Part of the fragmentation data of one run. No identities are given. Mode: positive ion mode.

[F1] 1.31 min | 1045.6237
MZ = 520.3381 1045.6233 544.3384 568.3364
Intensity = 100 74 44 7

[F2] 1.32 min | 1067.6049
MZ = 542.3192 566.3207 520.3381 590.3185 483.2488 521.3403
Intensity = 100 43 7 6 6 5

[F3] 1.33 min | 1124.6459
MZ = 1124.6304 1066.6733 520.3398 566.3168 542.3203 1093.6173 590.3348 1066.8076 1064.6772 1111.6793 1065.6461 1065.6888 543.3494 1093.5865
Intensity = 100 78 12 11 9 7 6 4 4 4 4 3 3 3

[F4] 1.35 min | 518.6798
MZ = 459.2467 313.2737 146.9825 184.0719 455.1932 460.2485 104.1068
Intensity = 100 43 25 15 8 5 4

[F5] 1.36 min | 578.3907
MZ = 520.3391 578.3927 184.0728 502.3297
Intensity = 100 14 11 8

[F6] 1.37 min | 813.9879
MZ = 542.3190 813.9778 566.3223 483.2449 544.3394 520.3438 507.2460 543.3234 567.3255
Intensity = 100 52 48 19 17 16 12 12 5

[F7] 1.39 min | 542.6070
MZ = 483.2479 104.1075 484.2512 337.2717 146.9812
Intensity = 100 11 9 6 6

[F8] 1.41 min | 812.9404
MZ = 542.3218 566.3147 483.2450 558.2973 520.3387 582.2989 104.1093 567.3227 559.3135 566.3509 544.3267 544.3489 518.3111 543.3412
Intensity = 100 32 30 23 13 12 11 9 8 7 7 6 6 5

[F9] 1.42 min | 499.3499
MZ = 499.3438 184.0723 186.0770 185.0752 187.0811 482.3730 328.2000 481.3399 481.3573 222.1410 482.3905 124.9985 327.2126
Intensity = 100 20 16 11 3 3 2 2 2 1 1 1 1

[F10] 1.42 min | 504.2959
MZ = 504.3000 363.2826 486.2897 361.2704 362.2747 487.2017 445.2329 289.2446 332.2864
Intensity = 100 25 13 3 3 2 2 1 1

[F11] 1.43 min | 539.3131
MZ = 539.3100 502.3320 104.1077 455.1817 509.7735 319.1994 502.2701 499.2182 520.3398 337.2756 240.0989 537.5820 503.3174 261.1106
Intensity = 100 9 7 4 4 3 2 2 2 2 2 1 1 1

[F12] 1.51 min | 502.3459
MZ = 361.2724 484.2792 443.2726 485.3476 330.2794 313.2737 287.2379 359.2061 269.2257 203.1785 399.2479 441.2404 104.1081
Intensity = 100 64 53 20 11 7 7 6 6 5 4 4 4

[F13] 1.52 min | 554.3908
MZ = 496.3395 184.0733 554.3932 478.3295
Intensity = 100 19 14 9

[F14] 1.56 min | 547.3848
MZ = 184.0728 529.3469 185.0756 104.1074 545.6158 105.1099 124.9995
Intensity = 100 56 26 20 5 5 5

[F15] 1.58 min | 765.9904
MZ = 518.3203 765.9848 459.2474 519.3208
Intensity = 100 26 19 15

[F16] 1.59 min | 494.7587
MZ = 436.1830 229.0053 184.0745 478.3313 185.0762 184.0806 124.9968 104.1051
Intensity = 100 42 39 26 22 16 9 4

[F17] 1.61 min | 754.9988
MZ = 518.3228 496.3408 459.2492 754.9947 519.3239 497.3442 478.3277 184.0734
Intensity = 100 72 15 12 9 7 5 4

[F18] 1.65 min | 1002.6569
MZ = 991.6730 1002.6580 496.3394 992.6737 518.3201
Intensity = 100 84 24 23 15

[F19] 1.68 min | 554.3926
MZ = 496.3387 554.3920 184.0730 478.3283
Intensity = 100 14 13 9

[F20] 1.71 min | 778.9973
MZ = 518.3201 544.3337 778.9926 459.2477 485.2644 519.3240 545.3388
Intensity = 100 51 35 17 10 8 5

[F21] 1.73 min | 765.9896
MZ = 518.3183 519.3268 459.2404 544.3358 459.2550 460.2499 485.2588 545.3345
Intensity = 100 16 11 10 9 7 5 4

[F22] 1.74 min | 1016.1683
MZ = 1016.1633 518.3165 522.3450 992.6725 496.3325 544.3292 991.6799 519.3259 1014.6279 497.3562 520.3237 523.3456 521.3461 1013.6411
Intensity = 100 15 15 14 14 13 9 9 8 8 7 6 6 6

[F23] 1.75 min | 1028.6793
MZ = 1028.6688 496.3394 1017.6882 522.3516 544.3353 518.3198 1013.6464 519.3254 1018.6872 991.6510 544.3147 1014.6572 473.2708 532.3380
Intensity = 100 12 8 5 4 3 3 2 1 1 1 1 1 1

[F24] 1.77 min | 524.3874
MZ = 184.0735 506.3532 185.0766 186.0775 104.1071 105.1104 522.6951 341.2968 124.9995 86.0972
Intensity = 100 80 46 34 26 9 7 5 5 4

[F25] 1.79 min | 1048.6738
MZ = 544.3382 522.3545 492.3480 1043.7058 545.3409 1031.6693 523.3550 1031.7202 988.5300 1044.6974 485.2552 560.3602 527.3553 510.3562
Intensity = 100 95 60 49 48 42 33 31 23 15 14 14 12 11

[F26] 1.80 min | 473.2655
MZ = 473.2606 59.0616 456.3181
Intensity = 100 15 1

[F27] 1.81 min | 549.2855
MZ = 549.2850 184.0719 59.0621 185.0757 531.3690 435.1778 504.3473
Intensity = 100 62 19 14 8 4 3

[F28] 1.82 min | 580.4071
MZ = 522.3552 580.4080 184.0724 504.3451
Intensity = 100 14 11 8

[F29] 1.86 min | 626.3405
MZ = 544.3351 626.3416 485.2633 568.3376 463.2174 566.3268 184.0738 104.1074 346.0226
Intensity = 100 97 42 33 25 12 6 6 5

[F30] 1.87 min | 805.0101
MZ = 544.3396 805.0115 545.3392 485.2648 510.3360 104.1064 341.2689
Intensity = 100 45 23 23 6 5 4

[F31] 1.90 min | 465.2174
MZ = 235.1483 331.1453 465.2212 220.1245 237.1626 223.1459 281.1108 313.1361 197.0700 259.0116 119.0847 299.1152 167.0626
Intensity = 100 60 60 29 29 11 11 10 9 9 8 5 5

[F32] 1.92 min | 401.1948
MZ = 401.1990 341.1852 319.1951 301.1409 59.0644 343.3008 341.1047 88.1143 255.1201 240.2307 123.1209
Intensity = 100 19 12 2 2 2 1 1 1 1 1

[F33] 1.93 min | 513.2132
MZ = 457.1524 513.2163
Intensity = 100 45

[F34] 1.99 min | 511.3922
MZ = 184.0730 493.3489 185.0762 104.1074 328.2932 105.1110 509.7348 124.9998 86.0979
Intensity = 100 72 36 25 9 7 7 6 4

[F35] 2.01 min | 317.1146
MZ = 317.1140 257.2695 256.9645 87.0457 102.0906 256.2577 215.1005 59.0600 300.2610 149.1354 299.1303 299.1815 128.9508 88.0578
Intensity = 100 17 6 3 3 3 3 3 3 2 2 2 2 1

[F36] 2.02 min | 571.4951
MZ = 372.2308 371.2271 133.0845 554.4362 512.2830 177.1115 89.0602 513.3646 134.0885 178.1144 327.2021 328.2024 283.1733 221.1376
Intensity = 100 89 33 29 28 18 16 12 9 7 5 4 4 4

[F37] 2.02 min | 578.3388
MZ = 578.3356 520.3390 88.1124 519.2983 533.2742 184.0730 502.3376 435.1609 279.1559 119.0882 529.3229
Intensity = 100 46 13 9 6 6 6 4 3 2 2

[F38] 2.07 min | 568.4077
MZ = 510.3540 184.0719 550.3244 492.3452
Intensity = 100 34 6 5

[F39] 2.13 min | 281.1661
MZ = 151.0271 150.0260 149.0220 281.1667 207.0905 206.0877 122.0304
Intensity = 100 78 54 31 17 8 4

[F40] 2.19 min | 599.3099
MZ = 599.3088 531.2754 119.0862 69.0467 397.1999 111.0907 219.1747 263.1287 307.1203 133.0654 411.1792 470.2216
Intensity = 100 46 10 7 5 4 3 3 2 2 2 2

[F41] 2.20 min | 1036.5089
MZ = 531.2754 1036.5125 548.2996 397.2014 547.2731
Intensity = 100 53 52 6 4

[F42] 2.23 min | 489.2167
MZ = 489.2117 377.0920 433.1536 321.0267 147.0202
Intensity = 100 96 41 33 9

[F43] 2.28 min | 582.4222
MZ = 524.3716 184.0733 582.4261 506.3605
Intensity = 100 15 15 8

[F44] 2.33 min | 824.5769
MZ = 824.5745 546.3511 465.2367 487.2780 568.3364
Intensity = 100 66 14 10 7

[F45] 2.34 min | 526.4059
MZ = 184.0729 508.3678 185.0758 186.0773 104.1074 105.1101 524.7014 343.3108 124.9994 86.0969
Intensity = 100 92 52 38 28 10 10 8 6 5

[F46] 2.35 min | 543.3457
MZ = 543.3464 506.3628 104.1074 513.8068 459.2223 341.3050 506.2956 503.2491 507.3726 162.9464 447.2206 240.1060 524.3771 514.3155
Intensity = 100 13 8 5 4 3 3 2 2 2 1 1 1 1

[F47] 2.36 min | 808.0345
MZ = 546.3547 808.0375 487.2806 547.3573
Intensity = 100 29 18 12

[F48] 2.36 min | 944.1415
MZ = 944.1402 546.3583 816.0205 104.1072 487.2753 816.5368 816.5054 840.5527 487.2990 562.3317 547.3774 524.3746 926.5430 488.2863
Intensity = 100 39 25 7 7 6 6 5 2 2 2 2 2 2

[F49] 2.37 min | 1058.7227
MZ = 1047.7399 1058.7255 524.3727 1048.7412 546.3530
Intensity = 100 83 22 21 11

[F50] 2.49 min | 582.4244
MZ = 524.3699 582.4238 184.0722 506.3595
Intensity = 100 15 10 8

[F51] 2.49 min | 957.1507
MZ = 957.1448 617.1802 546.3523 616.1810 675.2333 816.0186 674.2285 547.3661 816.5096 487.2863 104.1074 524.3746 547.3407
Intensity = 100 62 47 37 23 14 9 7 6 6 6 4 3

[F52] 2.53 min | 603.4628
MZ = 321.2108 603.4694
Intensity = 100 97

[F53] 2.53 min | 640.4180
MZ = 640.4247 584.2561 583.2523 528.1979 528.1779 623.3010 527.1777 527.2011 623.3204 395.0988 579.1845 623.3621
Intensity = 100 88 27 11 11 9 8 7 6 5 5 4

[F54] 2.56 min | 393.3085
MZ = 149.0232 150.0267 358.3041 151.0275 376.3154 281.1663 167.0329 168.0363 280.1642 169.0390 71.0865 263.1576
Intensity = 100 76 55 45 29 20 16 11 8 7 6 5

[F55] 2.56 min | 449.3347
MZ = 449.3386 59.0625
Intensity = 100 60

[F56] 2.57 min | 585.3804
MZ = 220.1776 219.1746 221.1802 568.3660
Intensity = 100 89 41 5

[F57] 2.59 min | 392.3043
MZ = 149.0232 150.0263 167.0335 357.3007 280.1608 168.0370 375.3072 279.1592
Intensity = 100 53 14 13 8 7 6 6

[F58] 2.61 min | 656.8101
MZ = 639.3098 637.3035 640.3140 583.2476 656.8040 581.2428 654.3329 584.2479 527.1812 638.3105 582.2450 616.1735 525.1783 526.1861
Intensity = 100 73 58 38 31 24 14 14 8 8 8 6 5 5

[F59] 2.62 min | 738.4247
MZ = 738.4168 637.3013 102.1280 581.2434 102.0916 101.1083 525.1877
Intensity = 100 24 17 7 2 1 1

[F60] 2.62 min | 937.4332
MZ = 937.4380 659.2873 301.1412
Intensity = 100 97 40

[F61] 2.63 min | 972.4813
MZ = 637.3038 654.3314 972.4807 638.3080 581.2413 655.3337
Intensity = 100 42 33 21 13 6

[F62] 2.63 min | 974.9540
MZ = 637.3042 974.9597 659.2851 654.3303 638.3046 660.2919 581.2422 639.3106 655.3358 966.4476
Intensity = 100 89 68 25 19 11 10 6 5 5

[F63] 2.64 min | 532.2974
MZ = 119.0851 120.0887 133.0630 398.2060 263.1285 412.1815 264.1289 308.1172 134.0680 397.1991 307.1176 411.1810 236.1483
Intensity = 100 40 21 21 16 15 11 10 8 7 7 7 4

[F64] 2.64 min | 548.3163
MZ = 531.2743 119.0853 397.2013 263.1281 411.1785 133.0641 307.1185
Intensity = 100 33 14 12 8 7 4

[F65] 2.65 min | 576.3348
MZ = 576.3318 531.2728 119.0856 184.0725 397.2023 558.3856 263.1257 133.0622 411.1772 307.1127
Intensity = 100 93 23 18 10 7 7 6 5 4

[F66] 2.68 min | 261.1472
MZ = 98.9753 158.9967 160.0020 261.1455 99.9786 139.9993
Intensity = 100 62 60 43 19 10

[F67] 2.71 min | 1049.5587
MZ = 1049.5674 413.2668 659.2872 413.3233
Intensity = 100 48 38 7

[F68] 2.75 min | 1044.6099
MZ = 637.3046 654.3282 1044.6064 391.2842 581.2404
Intensity = 100 58 38 7 7

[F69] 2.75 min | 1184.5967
MZ = 531.2735 1184.6010 637.3049 548.2982 654.3311
Intensity = 100 70 19 9 9

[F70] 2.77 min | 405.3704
MZ = 405.3695 59.0626 301.1407 388.1892 323.2401 347.2423 370.2359 364.1722 364.3347 345.2397 105.0704
Intensity = 100 29 6 4 3 3 2 2 2 2 2

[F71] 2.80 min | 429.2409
MZ = 429.2399 309.2115 295.1859 59.0607 369.2298 383.3264 411.2720 411.3607 88.1171
Intensity = 100 6 4 3 2 2 1 1 1

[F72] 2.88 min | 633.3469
MZ = 633.3419 616.1710 571.1769 498.1569 59.0626 103.0873 555.1479 571.2036 102.1289 615.1631 557.1757 560.1549 557.1405 542.1476
Intensity = 100 20 7 5 4 4 2 2 2 2 2 1 1 1

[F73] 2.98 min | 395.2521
MZ = 395.2573 321.2103 335.2259 377.1360 350.8849 151.0271 377.1184 117.1028 378.3467 217.0574 152.0325 334.9078 168.0306 149.0244
Intensity = 100 16 12 9 5 5 4 4 4 3 3 3 2 2

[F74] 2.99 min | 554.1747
MZ = 371.1017 355.0697 554.1716 223.0619 281.0529 537.4349 266.9985 537.1530 420.1829 207.0310 519.1345
Intensity = 100 63 25 25 18 14 13 11 10 8 4

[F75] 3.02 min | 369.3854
MZ = 369.3820 324.3241 266.9789 164.9519 301.1393 147.1171 161.1295 109.0997
Intensity = 100 61 18 6 5 4 3 3

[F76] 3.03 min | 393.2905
MZ = 393.2940 149.0221 150.0260 151.0282 281.1666 168.0382 167.0322 280.1622 169.0376 71.0874 113.1313
Intensity = 100 71 62 36 9 9 8 7 7 3 3

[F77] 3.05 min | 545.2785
MZ = 435.1687 545.2791 229.0009 183.0407 379.1065
Intensity = 100 48 32 12 10

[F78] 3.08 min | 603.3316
MZ = 603.3351 435.1691 59.0597 545.2994 545.2632 325.3217 155.1030 213.1388 104.1088 184.0797 59.0662 325.2606 135.0836 59.0760
Intensity = 100 16 4 3 3 3 1 1 1 1 1 1 1 1

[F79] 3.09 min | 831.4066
MZ = 553.2549 831.4088 301.1425
Intensity = 100 40 14

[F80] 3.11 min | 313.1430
MZ = 149.0226 91.0546 313.1446 205.0839 170.1174 239.0722 212.1249
Intensity = 100 77 73 32 6 5 4

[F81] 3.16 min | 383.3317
MZ = 383.3268 323.2246 301.1395 341.2358
Intensity = 100 66 42 3

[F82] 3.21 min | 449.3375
MZ = 449.3366 59.0626 367.2820 389.2651 104.9926 315.2255
Intensity = 100 71 64 15 5 4

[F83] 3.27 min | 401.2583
MZ = 323.2251 383.2448 383.3030 383.3295 327.1747 343.2004 59.0624 384.3371 341.1058 360.2194 197.0825 343.2924 341.2361 147.1192
Intensity = 100 41 27 26 25 15 14 12 11 9 8 8 8 7

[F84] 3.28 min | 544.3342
MZ = 544.3391 184.0755 485.2680 503.3761 484.2187 526.3262 526.3488 266.1629 503.3944 104.1108 309.2032 509.3333 443.2712 323.2284
Intensity = 100 15 11 7 5 3 3 2 2 2 2 2 1 1

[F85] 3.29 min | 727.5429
MZ = 667.5157 443.2673 727.5386 309.2094 607.4980 383.2538 668.4001 323.2266 301.1415
Intensity = 100 19 14 8 8 7 7 6 4

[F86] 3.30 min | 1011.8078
MZ = 1011.8067 667.5278 951.6815 951.5740 951.6263 574.3749 727.5386 951.7155 728.4601 620.3126 309.2072 727.4516 104.1059
Intensity = 100 70 23 17 16 12 10 7 5 5 5 5 5

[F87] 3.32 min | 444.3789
MZ = 444.3778 59.0623 324.2310 310.2114 427.3779 384.2502
Intensity = 100 36 3 3 3 3

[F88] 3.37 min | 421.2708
MZ = 421.2721 169.0270 59.0616 386.3226 361.1521 112.9981 339.2076 386.3482 143.1166 314.0124 231.0142 338.9633 338.1964 326.0386
Intensity = 100 67 36 17 17 17 12 11 10 9 8 7 7 5

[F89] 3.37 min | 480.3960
MZ = 480.3971 88.1127 463.3784 167.9922 89.1150 445.3625 462.2406 338.2041 427.3480 59.0632 177.0892 463.3145 403.3602 149.0206
Intensity = 100 50 25 21 20 9 9 7 6 6 4 3 3 3

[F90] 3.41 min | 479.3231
MZ = 88.1127 89.1154 479.3296 59.0630
Intensity = 100 21 14 4

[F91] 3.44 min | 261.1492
MZ = 98.9762 158.9948 160.0063 99.9788 160.0394 159.0267 152.1054 139.9947 59.0557 57.0747 202.1010 201.0590 200.0237 190.1286
Intensity = 100 45 38 23 23 23 22 21 18 18 17 17 17 16

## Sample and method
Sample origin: Mus musculus
Strain: C57BL/6
Time: 16 weeks of age
Treatment: high-fat diet
Material: plasma
Study: Metabolomics Workbench ST000676 - GNPS - Effect of high fat diet and streptozotocin treatment on neuropathy
